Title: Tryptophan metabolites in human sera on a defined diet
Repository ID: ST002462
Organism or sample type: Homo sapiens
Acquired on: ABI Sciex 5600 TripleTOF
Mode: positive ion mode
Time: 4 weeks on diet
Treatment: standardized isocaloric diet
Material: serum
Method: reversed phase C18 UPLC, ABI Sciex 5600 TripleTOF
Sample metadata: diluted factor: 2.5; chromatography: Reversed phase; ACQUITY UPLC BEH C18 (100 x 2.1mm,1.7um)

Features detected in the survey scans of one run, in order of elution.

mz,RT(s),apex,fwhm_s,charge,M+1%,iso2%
102.022,147,6.9e1,23,-,-,-
116.986,147,6.9e1,30,-,-,-
223.933,147,6.2e1,25,-,-,-
134.084,147,5.2e1,9,-,-,-
130.132,147,4.6e1,18,-,-,-
115.049,147,3.8e1,23,-,-,-
243.112,150,4.0e2,7,-,-,-
139.089,150,2.3e2,9,-,-,-
201.978,150,1.3e2,39,-,-,-
241.911,150,9.6e1,23,-,-,-
224.094,150,8.7e1,32,-,-,-
327.116,150,7.5e1,28,-,-,-
187.979,150,6.6e1,25,-,-,-
184.904,150,5.8e1,21,-,-,-
118.133,150,5.5e1,28,-,-,-
169.926,150,5.4e1,28,-,-,-
156.096,152,7.3e1,12,-,-,-
191.955,154,7.9e1,34,-,-,-
102.064,154,4.5e1,28,-,-,-
293.892,157,1.1e2,30,-,-,-
199.191,157,6.9e1,18,-,-,-
144.080,159,4.6e2,14,-,-,-
98.068,159,2.4e2,14,-,-,-
166.065,159,1.7e2,9,-,-,-
187.080,159,1.4e2,21,-,-,-
70.070,159,1.3e2,14,-,-,-
118.949,159,7.9e1,39,-,-,-
179.126,159,7.1e1,44,-,-,-
122.092,159,4.7e1,16,-,-,-
158.171,159,4.7e1,18,-,-,-
75.951,159,4.0e1,16,-,-,-
237.964,159,3.7e1,16,-,-,-
138.001,159,3.7e1,18,-,-,-
186.976,161,4.6e2,16,-,-,-
185.100,161,3.6e2,9,-,-,-
99.977,161,3.6e2,78,-,-,-
195.143,161,3.0e2,7,-,-,-
126.980,161,2.6e2,37,-,-,-
275.921,161,2.6e2,11,-,-,-
384.346,161,2.4e2,23,-,-,-
126.068,161,2.1e2,32,-,-,-
145.969,161,1.9e2,39,-,-,-
341.136,161,1.9e2,41,-,-,-
173.096,161,1.9e2,23,-,-,-
355.117,161,1.8e2,9,-,-,-
216.058,161,1.8e2,9,-,-,-
158.098,161,1.7e2,11,-,-,-
367.345,161,1.7e2,32,-,-,-
313.181,161,1.6e2,32,-,-,-
121.039,161,1.5e2,9,-,-,-
297.293,161,1.5e2,30,-,-,-
101.972,161,1.5e2,44,-,-,-
181.116,161,1.4e2,28,-,-,-
122.975,161,1.2e2,41,-,-,-
153.143,161,1.1e2,44,-,-,-
190.129,161,1.1e2,16,-,-,-
121.076,161,1.1e2,9,-,-,-
137.077,161,1.1e2,28,-,-,-
154.983,161,1.0e2,21,-,-,-
227.163,161,1.0e2,9,-,-,-
182.102,161,1.0e2,23,-,-,-
113.143,161,1.0e2,39,-,-,-
243.913,161,9.3e1,23,-,-,-
129.983,161,9.0e1,44,-,-,-
171.016,161,8.8e1,28,-,-,-
146.948,161,8.2e1,18,-,-,-
102.962,161,6.5e1,21,-,-,-
135.093,161,6.1e1,11,-,-,-
182.981,161,6.1e1,16,-,-,-
104.017,161,4.8e1,11,-,-,-
111.127,161,4.7e1,34,-,-,-
311.163,163,8.6e2,9,-,-,-
262.069,163,4.9e2,9,-,-,-
84.966,163,1.9e2,64,-,-,-
103.965,163,1.1e2,28,-,-,-
105.964,163,6.5e1,32,-,-,-
125.998,163,6.0e1,18,-,-,-
80.029,163,5.0e1,51,-,-,-
212.904,163,4.7e1,21,-,-,-
169.114,166,7.2e2,11,-,-,-
208.967,166,3.3e2,39,-,-,-
141.003,166,3.0e2,25,-,-,-
175.994,166,2.9e2,11,-,-,-
218.012,166,2.5e2,14,-,-,-
139.089,166,1.8e2,11,-,-,-
177.075,166,1.7e2,23,-,-,-
162.014,166,1.6e2,16,-,-,-
262.887,166,1.5e2,32,-,-,-
245.921,166,1.3e2,11,-,-,-
128.078,166,1.2e2,16,-,-,-
392.337,166,1.0e2,18,-,-,-
109.085,166,8.8e1,16,-,-,-
109.038,166,7.1e1,23,-,-,-
246.891,166,6.7e1,25,-,-,-
105.079,166,5.2e1,21,-,-,-
107.095,168,4.8e1,37,-,-,-
116.117,168,4.5e1,18,-,-,-
335.167,170,2.5e2,18,-,-,-
351.349,170,2.0e2,41,-,-,-
239.115,170,1.5e2,14,-,-,-
372.145,170,1.3e2,18,-,-,-
140.002,170,1.3e2,39,-,-,-
125.980,170,1.3e2,21,-,-,-
139.053,170,1.3e2,18,-,-,-
191.127,170,9.8e1,21,-,-,-
158.019,170,8.9e1,7,-,-,-
163.092,170,8.7e1,23,-,-,-
185.148,170,7.7e1,16,-,-,-
123.128,170,6.0e1,16,-,-,-
53.017,173,3.8e2,12,-,-,-
161.028,173,2.1e2,9,-,-,-
197.011,173,1.2e2,14,-,-,-
258.128,173,9.6e1,16,-,-,-
358.245,173,7.7e1,32,-,-,-
131.130,173,6.3e1,34,-,-,-
160.977,173,5.6e1,23,-,-,-
271.293,175,3.1e2,11,-,-,-
100.120,175,1.8e2,14,-,-,-
115.950,175,1.6e2,30,-,-,-
143.049,175,1.2e2,55,-,-,-
153.070,175,9.1e1,9,-,-,-
146.972,175,7.4e1,16,-,-,-
161.112,175,6.2e1,11,-,-,-
116.080,177,1.4e2,44,-,-,-
53.847,177,7.2e1,55,-,-,-
184.117,180,1.9e2,23,-,-,-
168.120,180,1.9e2,11,-,-,-
202.972,180,1.7e2,18,-,-,-
95.056,180,7.8e1,14,-,-,-
207.125,182,6.4e2,9,-,-,-
91.061,182,3.5e2,11,-,-,-
130.171,182,2.2e2,11,-,-,-
110.019,182,1.5e2,30,-,-,-
160.111,184,5.4e2,9,-,-,-
113.069,184,2.5e2,9,-,-,-
130.098,186,7.7e2,7,-,-,-
287.195,186,7.4e2,7,-,-,-
202.127,186,3.2e2,14,-,-,-
84.087,186,3.0e2,7,-,-,-
120.091,186,2.4e2,12,-,-,-
102.100,186,2.3e2,11,-,-,-
104.018,186,2.1e2,18,-,-,-
128.118,186,1.6e2,16,-,-,-
142.100,186,1.6e2,25,-,-,-
147.128,186,1.3e2,57,-,-,-
85.948,186,1.1e2,9,-,-,-
182.980,186,1.0e2,18,-,-,-
114.065,186,9.7e1,25,-,-,-
171.097,186,9.6e1,60,-,-,-
210.137,186,7.7e1,28,-,-,-
218.011,189,5.9e2,9,-,-,-
108.091,189,7.0e1,41,-,-,-
70.070,189,7.0e1,18,-,-,-
191.956,189,6.3e1,23,-,-,-
145.063,191,3.4e2,9,-,-,-
187.112,191,3.2e2,7,-,-,-
341.135,191,2.7e2,28,-,-,-
279.126,191,2.3e2,136,-,-,-
126.970,191,1.9e2,23,-,-,-
126.065,191,1.6e2,21,-,-,-
200.095,191,1.3e2,41,-,-,-
140.084,191,1.1e2,41,-,-,-
133.042,191,1.1e2,23,-,-,-
355.110,191,1.1e2,28,-,-,-
174.130,191,1.0e2,16,-,-,-
72.085,191,9.6e1,60,-,-,-
129.982,191,9.1e1,44,-,-,-
223.086,191,8.4e1,16,-,-,-
241.912,191,8.0e1,14,-,-,-
158.097,193,5.1e2,11,-,-,-
274.046,193,4.8e2,14,-,-,-
167.087,193,4.2e2,28,-,-,-
121.076,193,3.3e2,12,-,-,-
208.968,193,3.1e2,16,-,-,-
112.085,193,2.8e2,14,-,-,-
180.082,193,2.7e2,9,-,-,-
302.043,193,2.7e2,28,-,-,-
107.058,193,1.2e2,18,-,-,-
335.163,193,1.1e2,44,-,-,-
186.132,193,9.5e1,28,-,-,-
253.207,193,6.8e1,25,-,-,-
151.126,193,4.8e1,37,-,-,-
137.072,196,7.8e2,14,-,-,-
368.196,196,3.3e2,7,-,-,-
111.053,196,2.1e2,21,-,-,-
121.039,196,2.0e2,12,-,-,-
81.076,196,1.9e2,12,-,-,-
156.087,196,1.7e2,16,-,-,-
201.096,196,9.5e1,12,-,-,-
293.886,196,8.7e1,25,-,-,-
83.055,196,7.7e1,21,-,-,-
213.947,196,5.8e1,28,-,-,-
79.060,196,4.5e1,28,-,-,-
224.095,198,9.4e1,23,-,-,-
161.112,198,7.2e1,21,-,-,-
340.882,198,5.5e1,25,-,-,-
115.085,200,1.1e2,30,-,-,-
75.049,200,7.6e1,21,-,-,-
139.088,203,7.9e2,11,-,-,-
208.966,203,4.3e2,147,-,-,-
157.100,203,3.8e2,11,-,-,-
177.967,203,3.1e2,9,-,-,-
197.936,203,2.5e2,11,-,-,-
111.090,203,2.4e2,14,-,-,-
141.105,203,2.1e2,14,-,-,-
235.195,203,1.7e2,30,-,-,-
322.909,203,1.7e2,11,-,-,-
193.940,203,1.7e2,28,-,-,-
93.077,203,1.6e2,11,-,-,-
309.878,203,1.6e2,11,-,-,-
290.912,203,1.6e2,11,-,-,-
153.070,203,1.5e2,18,-,-,-
227.962,203,1.5e2,28,-,-,-
154.983,203,1.4e2,28,-,-,-
141.083,203,1.4e2,18,-,-,-
86.066,203,1.4e2,23,-,-,-
152.085,203,1.4e2,25,-,-,-
108.054,203,1.4e2,32,-,-,-
123.091,203,1.3e2,23,-,-,-
153.106,203,1.3e2,21,-,-,-
230.126,203,1.2e2,32,-,-,-
234.970,203,8.8e1,21,-,-,-
168.088,203,8.5e1,21,-,-,-
392.334,203,8.3e1,32,-,-,-
225.982,203,7.2e1,16,-,-,-
210.946,205,8.4e2,14,-,-,-
170.100,205,3.8e2,9,-,-,-
127.051,205,2.7e2,46,-,-,-
198.097,205,2.3e2,14,-,-,-
213.150,205,1.1e2,28,-,-,-
367.344,205,8.0e1,18,-,-,-
171.167,205,6.7e1,83,-,-,-
212.907,205,5.2e1,18,-,-,-
97.072,207,1.2e2,34,-,-,-
124.099,207,8.8e1,21,-,-,-
169.115,209,3.4e2,12,-,-,-
142.099,209,2.3e2,12,-,-,-
194.103,212,4.3e2,11,-,-,-
187.078,212,1.5e2,57,-,-,-
201.095,212,9.0e1,14,-,-,-
143.095,212,8.6e1,48,-,-,-
101.948,212,8.6e1,16,-,-,-
147.058,212,8.5e1,25,-,-,-
155.121,212,8.4e1,23,-,-,-
274.123,212,8.2e1,23,-,-,-
87.051,212,5.1e1,18,-,-,-
131.131,212,4.8e1,18,-,-,-
203.075,214,3.9e2,9,-,-,-
371.361,214,1.2e2,14,-,-,-
148.948,214,7.2e1,32,-,-,-
157.103,216,8.8e1,18,-,-,-
257.276,216,7.9e1,23,-,-,-
385.356,216,5.4e1,18,-,-,-
74.942,216,5.2e1,18,-,-,-
272.168,219,7.6e2,18,1,20,-
335.167,219,2.1e2,18,-,-,-
146.074,219,1.5e2,14,-,-,-
212.124,219,1.2e2,11,-,-,-
217.882,219,8.4e1,34,-,-,-
189.030,219,6.8e1,25,-,-,-
168.081,221,5.4e2,9,-,-,-
72.086,221,4.5e2,11,-,-,-
128.082,221,3.2e2,9,-,-,-
146.095,221,2.6e2,9,-,-,-
162.014,221,8.1e1,30,-,-,-
138.992,221,7.7e1,41,-,-,-
229.239,221,4.7e1,14,-,-,-
166.103,223,6.9e2,11,-,-,-
150.073,223,2.1e2,7,-,-,-
172.008,223,1.1e2,18,-,-,-
218.951,223,1.0e2,32,-,-,-
258.128,223,9.2e1,28,-,-,-
241.911,223,9.1e1,28,-,-,-
225.985,223,8.0e1,21,-,-,-
206.112,223,7.6e1,12,-,-,-
102.063,223,6.9e1,23,-,-,-
180.122,223,6.8e1,18,-,-,-
144.997,223,5.5e1,53,-,-,-
239.176,226,3.9e2,12,-,-,-
132.114,226,2.9e2,14,-,-,-
284.241,226,2.6e2,11,-,-,-
107.058,226,1.0e2,25,-,-,-
174.130,226,1.0e2,28,-,-,-
179.124,226,7.1e1,23,-,-,-
209.115,226,6.6e1,16,-,-,-
181.115,228,4.5e2,16,-,-,-
121.077,228,2.9e2,16,-,-,-
223.088,228,9.1e1,32,-,-,-
213.134,230,6.9e2,21,-,-,-
163.091,230,5.2e2,9,-,-,-
135.093,230,4.4e2,9,-,-,-
153.106,230,2.4e2,7,-,-,-
161.986,230,1.8e2,11,-,-,-
381.326,230,1.6e2,14,-,-,-
355.111,230,9.4e1,12,-,-,-
135.056,230,8.3e1,23,-,-,-
198.134,230,7.9e1,23,-,-,-
118.133,230,7.8e1,21,-,-,-
142.952,230,7.4e1,9,-,-,-
219.132,230,6.9e1,14,-,-,-
123.128,230,4.0e1,23,-,-,-
195.084,235,6.3e2,12,-,-,-
236.967,235,3.6e2,97,1,25,49
139.087,235,2.3e2,23,-,-,-
195.142,235,2.0e2,34,-,-,-
288.934,235,1.8e2,9,-,-,-
109.075,235,1.8e2,12,-,-,-
193.941,235,1.8e2,18,-,-,-
221.144,235,1.7e2,23,-,-,-
212.998,235,1.6e2,21,-,-,-
171.097,235,1.3e2,23,-,-,-
279.192,235,1.2e2,78,-,-,-
125.976,235,1.1e2,53,-,-,-
203.021,235,1.1e2,14,-,-,-
354.364,235,1.0e2,25,-,-,-
224.094,235,9.7e1,23,-,-,-
229.169,235,8.7e1,37,-,-,-
195.970,235,8.1e1,37,-,-,-
99.089,235,6.4e1,21,-,-,-
185.944,235,5.9e1,30,-,-,-
232.931,235,5.5e1,14,-,-,-
155.086,237,3.4e2,21,-,-,-
136.935,237,2.0e2,30,-,-,-
197.936,237,1.3e2,32,-,-,-
115.063,237,6.3e1,16,-,-,-
157.097,237,5.7e1,11,-,-,-
117.065,237,4.3e1,9,-,-,-
102.100,239,2.2e2,9,-,-,-
168.120,239,2.2e2,18,-,-,-
146.073,239,2.1e2,21,-,-,-
224.115,239,1.6e2,16,-,-,-
258.127,239,1.5e2,9,-,-,-
163.957,239,1.3e2,14,-,-,-
303.919,239,1.3e2,11,-,-,-
82.019,239,1.2e2,32,-,-,-
178.106,239,1.2e2,25,-,-,-
132.978,239,1.1e2,25,-,-,-
153.082,239,1.0e2,23,-,-,-
309.877,239,9.5e1,21,-,-,-
179.124,239,9.1e1,14,-,-,-
102.962,239,8.7e1,14,-,-,-
211.169,239,8.5e1,21,-,-,-
79.005,239,8.4e1,55,-,-,-
209.961,239,7.9e1,23,-,-,-
75.049,239,7.8e1,46,-,-,-
130.020,239,5.7e1,9,-,-,-
100.120,239,5.4e1,14,-,-,-
118.097,244,6.0e2,80,-,-,-
201.131,244,4.0e2,14,-,-,-
182.098,244,3.7e2,14,-,-,-
351.347,244,2.1e2,25,-,-,-
160.111,244,1.6e2,14,-,-,-
281.081,244,1.4e2,9,-,-,-
163.093,244,1.4e2,11,-,-,-
174.096,244,1.2e2,14,-,-,-
268.996,244,1.2e2,39,-,-,-
223.934,244,9.7e1,23,-,-,-
148.948,244,8.3e1,51,-,-,-
161.111,244,4.9e1,18,-,-,-
135.939,244,4.5e1,14,-,-,-
95.093,246,8.7e2,11,-,-,-
141.105,246,5.5e2,21,-,-,-
105.078,246,4.7e2,9,-,-,-
81.076,246,2.7e2,18,-,-,-
138.068,246,2.4e2,14,-,-,-
125.071,246,1.4e2,16,-,-,-
413.319,246,7.7e1,39,-,-,-
179.088,246,7.5e1,69,-,-,-
172.012,246,7.1e1,25,-,-,-
83.055,246,5.8e1,39,-,-,-
148.109,246,5.5e1,14,-,-,-
173.099,249,8.3e2,7,-,-,-
195.084,249,7.9e2,7,-,-,-
137.073,249,4.6e2,14,-,-,-
97.974,249,4.4e2,51,-,-,-
155.097,249,2.9e2,14,-,-,-
135.958,249,2.6e2,16,-,-,-
154.103,249,1.9e2,12,-,-,-
221.177,249,1.4e2,18,-,-,-
109.037,249,7.9e1,30,-,-,-
213.097,251,6.5e2,14,-,-,-
358.247,251,1.3e2,46,-,-,-
171.166,251,1.1e2,12,-,-,-
185.946,251,7.3e1,18,-,-,-
125.107,251,6.9e1,18,-,-,-
155.122,253,4.0e2,11,-,-,-
193.143,253,2.2e2,14,-,-,-
261.159,253,2.2e2,25,-,-,-
128.982,253,2.2e2,172,-,-,-
215.112,253,1.7e2,37,-,-,-
121.040,253,1.6e2,16,-,-,-
87.950,253,1.5e2,41,-,-,-
243.912,253,1.2e2,87,-,-,-
135.058,253,1.2e2,11,-,-,-
218.950,253,1.1e2,16,-,-,-
297.292,253,1.1e2,12,-,-,-
215.995,253,1.0e2,23,-,-,-
160.979,253,1.0e2,69,-,-,-
200.148,253,9.3e1,25,-,-,-
141.997,253,7.4e1,28,-,-,-
